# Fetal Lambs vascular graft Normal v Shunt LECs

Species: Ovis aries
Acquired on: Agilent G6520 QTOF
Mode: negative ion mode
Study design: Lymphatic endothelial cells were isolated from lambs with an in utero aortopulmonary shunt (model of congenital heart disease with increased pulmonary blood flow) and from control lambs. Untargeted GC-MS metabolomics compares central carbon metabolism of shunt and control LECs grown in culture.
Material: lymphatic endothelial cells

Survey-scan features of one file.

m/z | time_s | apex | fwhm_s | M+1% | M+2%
182.964 | 461 | 1.9e3 | 171 | - | -
410.856 | 461 | 1.6e3 | 14 | - | -
216.925 | 462 | 1.7e3 | 96 | - | -
304.988 | 463 | 1.7e3 | 71 | - | -
115.076 | 465 | 4.2e3 | 12 | - | -
244.966 | 469 | 3.6e3 | 137 | - | -
242.176 | 472 | 1.5e4 | 11 | 18 | -
193.028 | 472 | 2.0e3 | 6 | - | -
199.169 | 474 | 1.8e3 | 60 | - | -
202.986 | 481 | 1.6e3 | 8 | - | -
193.031 | 493 | 1.9e3 | 12 | - | -
121.029 | 498 | 6.9e3 | 15 | 17 | -
254.899 | 501 | 1.7e3 | 21 | - | -
193.028 | 512 | 2.0e3 | 9 | - | -
254.900 | 515 | 1.9e3 | 290 | - | -
263.035 | 516 | 2.2e3 | 87 | - | -
192.993 | 517 | 3.6e3 | 188 | - | -
1031.972 | 528 | 1.9e3 | 13 | - | -
605.997 | 531 | 1.6e3 | 113 | - | -
207.008 | 532 | 6.8e3 | 138 | - | -
193.001 | 534 | 3.3e3 | 13 | - | -
221.020 | 535 | 8.2e3 | 31 | - | -
192.998 | 535 | 3.6e3 | 9 | - | -
179.010 | 537 | 2.6e3 | 39 | - | -
199.170 | 539 | 1.8e3 | 131 | - | -
227.201 | 540 | 1.9e3 | 84 | - | -
176.044 | 541 | 1.6e3 | 72 | - | -
179.014 | 546 | 2.3e3 | 7 | - | -
221.020 | 549 | 7.6e3 | 12 | - | -
1030.012 | 553 | 2.5e3 | 463 | - | -
221.016 | 558 | 7.3e3 | 18 | - | -
235.006 | 561 | 6.4e3 | 175 | - | -
192.995 | 565 | 4.2e3 | 300 | - | -
178.976 | 569 | 1.7e3 | 11 | - | -
221.012 | 575 | 6.7e3 | 16 | - | -
256.237 | 580 | 1.7e3 | 24 | - | -
233.045 | 588 | 1.7e3 | 73 | - | -
202.989 | 594 | 1.6e3 | 17 | - | -
179.011 | 599 | 2.5e3 | 26 | - | -
178.977 | 599 | 2.0e3 | 26 | - | -
282.252 | 602 | 1.7e3 | 51 | - | -
221.009 | 606 | 6.9e3 | 24 | - | -
706.995 | 614 | 1.8e3 | 247 | - | -
179.013 | 617 | 1.8e3 | 16 | - | -
207.066 | 620 | 4.4e3 | 9 | - | -
256.236 | 624 | 1.6e3 | 96 | - | -
206.971 | 634 | 2.9e3 | 9 | - | -
179.010 | 642 | 2.1e3 | 22 | - | -
220.988 | 644 | 7.0e3 | 14 | - | -
235.006 | 644 | 3.9e3 | 75 | - | -
220.989 | 654 | 6.9e3 | 7 | - | -
221.019 | 671 | 5.6e3 | 14 | - | -
122.967 | 674 | 5.7e3 | 132 | - | -
206.990 | 674 | 3.5e3 | 6 | - | -
179.010 | 682 | 2.1e3 | 62 | - | -
178.978 | 683 | 2.4e3 | 123 | - | -
171.138 | 686 | 1.9e3 | 113 | - | -
188.939 | 688 | 1.1e4 | 89 | - | -
220.988 | 689 | 6.8e3 | 9 | - | -
176.987 | 689 | 2.4e3 | 102 | - | -
141.016 | 691 | 8.1e3 | 77 | - | -
59.014 | 691 | 3.7e3 | 94 | - | -
136.871 | 691 | 2.1e3 | 312 | - | -
221.019 | 692 | 5.2e3 | 9 | - | -
400.860 | 694 | 1.7e3 | 35 | - | -
221.001 | 697 | 6.1e3 | 6 | - | -
294.903 | 701 | 3.6e3 | 65 | - | -
228.932 | 702 | 3.4e3 | 68 | - | -
202.987 | 705 | 1.8e3 | 22 | - | -
221.019 | 709 | 5.3e3 | 66 | - | -
866.006 | 710 | 4.1e3 | 314 | - | -
206.972 | 716 | 4.6e3 | 48 | 11 | -
207.003 | 717 | 4.0e3 | 41 | - | -
966.001 | 723 | 1.3e5 | 374 | - | -
235.004 | 723 | 2.2e3 | 4 | - | -
204.912 | 729 | 1.9e3 | 154 | - | -
244.966 | 732 | 1.6e3 | 27 | - | -
207.003 | 734 | 3.7e3 | 16 | - | -
220.989 | 737 | 6.7e3 | 66 | - | -
207.003 | 751 | 3.7e3 | 27 | - | -
178.978 | 754 | 2.6e3 | 81 | - | -
207.067 | 756 | 3.3e3 | 127 | - | -
206.972 | 764 | 4.4e3 | 65 | - | -
221.001 | 766 | 6.5e3 | 20 | - | -
179.009 | 768 | 1.6e3 | 49 | - | -
221.020 | 780 | 5.6e3 | 28 | - | -
232.922 | 780 | 1.6e3 | 14 | 21 | -
220.988 | 788 | 6.8e3 | 28 | - | -
207.005 | 789 | 4.0e3 | 6 | - | -
206.996 | 797 | 3.8e3 | 7 | - | -
221.003 | 798 | 5.9e3 | 7 | - | -
220.989 | 811 | 6.6e3 | 14 | - | -
221.020 | 811 | 5.8e3 | 14 | - | -
207.000 | 816 | 3.7e3 | 18 | - | -
249.015 | 818 | 3.0e3 | 5 | - | -
170.832 | 827 | 1.7e3 | 88 | - | -
171.138 | 829 | 1.7e3 | 64 | - | -
178.977 | 830 | 1.8e3 | 13 | - | -
179.012 | 835 | 1.8e3 | 18 | - | -
881.023 | 846 | 1.7e3 | 103 | - | -
